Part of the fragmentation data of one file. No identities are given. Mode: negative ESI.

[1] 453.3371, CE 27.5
vs (50-100%): 453.338
w (0-5%): 52.772,54.819,64.889,73.466,91.456,110.393,131.258,148.647,301.616,331.470

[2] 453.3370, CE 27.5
vs (50-100%): 453.337
w (0-5%): 407.331

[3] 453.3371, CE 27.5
vs (50-100%): 453.338
w (0-5%): 262.968,417.083

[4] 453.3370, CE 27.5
vs (50-100%): 453.338

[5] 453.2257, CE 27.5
vs (50-100%): 61.988,82.954,453.226
s (20-50%): 59.014,191.056,327.051,417.081
m (5-20%): 228.133,275.314

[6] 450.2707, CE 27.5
vs (50-100%): 61.988
w (0-5%): 191.056

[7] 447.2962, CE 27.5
vs (50-100%): 59.014
m (5-20%): 78.959,152.996,284.033,285.040
w (0-5%): 61.988,96.970,133.029,149.001,151.004,179.010,295.024,313.238,436.977

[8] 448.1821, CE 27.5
vs (50-100%): 61.988
m (5-20%): 59.014
w (0-5%): 60.017

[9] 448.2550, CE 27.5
vs (50-100%): 61.988
w (0-5%): 59.014,191.056,286.043

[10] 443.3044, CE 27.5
vs (50-100%): 50.094,63.397,89.594,118.890,186.142,373.172

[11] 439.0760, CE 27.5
vs (50-100%): 96.960
s (20-50%): 96.969
m (5-20%): 78.959
w (0-5%): 79.957

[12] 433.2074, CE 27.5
vs (50-100%): 96.960
m (5-20%): 191.056
w (0-5%): 59.014,71.014,79.957,85.029,93.034,135.045,179.035,227.072,335.077

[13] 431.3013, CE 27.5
vs (50-100%): 59.014,145.029
s (20-50%): 119.050,152.996
m (5-20%): 78.959,117.034,163.040,285.207
w (0-5%): 61.988,96.970,267.197,413.306

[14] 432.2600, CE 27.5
vs (50-100%): 61.988
w (0-5%): 59.014

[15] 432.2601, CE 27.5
vs (50-100%): 61.988
w (0-5%): 228.325,273.356,311.346

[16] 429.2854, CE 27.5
vs (50-100%): 59.014
w (0-5%): 61.988,295.227

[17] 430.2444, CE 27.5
vs (50-100%): 61.988

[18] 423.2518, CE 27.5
vs (50-100%): 59.014,61.988,80.885,116.929,191.057,208.772,240.184,293.842
s (20-50%): 63.958,87.881,138.904,145.166

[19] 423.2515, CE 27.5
vs (50-100%): 61.988,76.889,116.929,125.833,145.069,211.922

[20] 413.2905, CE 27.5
vs (50-100%): 59.014

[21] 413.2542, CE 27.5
vs (50-100%): 59.014
s (20-50%): 59.600,86.394,100.628,147.220,147.936,182.400,396.518

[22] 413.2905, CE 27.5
vs (50-100%): 59.014

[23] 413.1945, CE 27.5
vs (50-100%): 59.014
m (5-20%): 92.108
w (0-5%): 93.035,161.025,194.051,353.926

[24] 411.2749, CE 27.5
vs (50-100%): 59.014

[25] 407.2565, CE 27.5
vs (50-100%): 92.101
s (20-50%): 59.014,103.969,121.076,161.044,191.056

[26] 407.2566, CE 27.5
vs (50-100%): 91.054,191.057,235.143
s (20-50%): 59.014

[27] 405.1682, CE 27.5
vs (50-100%): 59.014,205.086,405.169
s (20-50%): 90.998,146.985,169.082,280.806

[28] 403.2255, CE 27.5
vs (50-100%): 78.959,152.996
s (20-50%): 59.014,310.442
m (5-20%): 58.843,69.564,75.488,100.455

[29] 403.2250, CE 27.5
vs (50-100%): 59.014,92.102,250.111
s (20-50%): 57.983,61.988,97.869,127.857,214.151,301.709,323.684

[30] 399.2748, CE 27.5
vs (50-100%): 339.233
s (20-50%): 163.113
m (5-20%): 59.014,92.108
w (0-5%): 75.875,94.038

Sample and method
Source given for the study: Nerium oleander
Acquired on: Q Exactive
Project: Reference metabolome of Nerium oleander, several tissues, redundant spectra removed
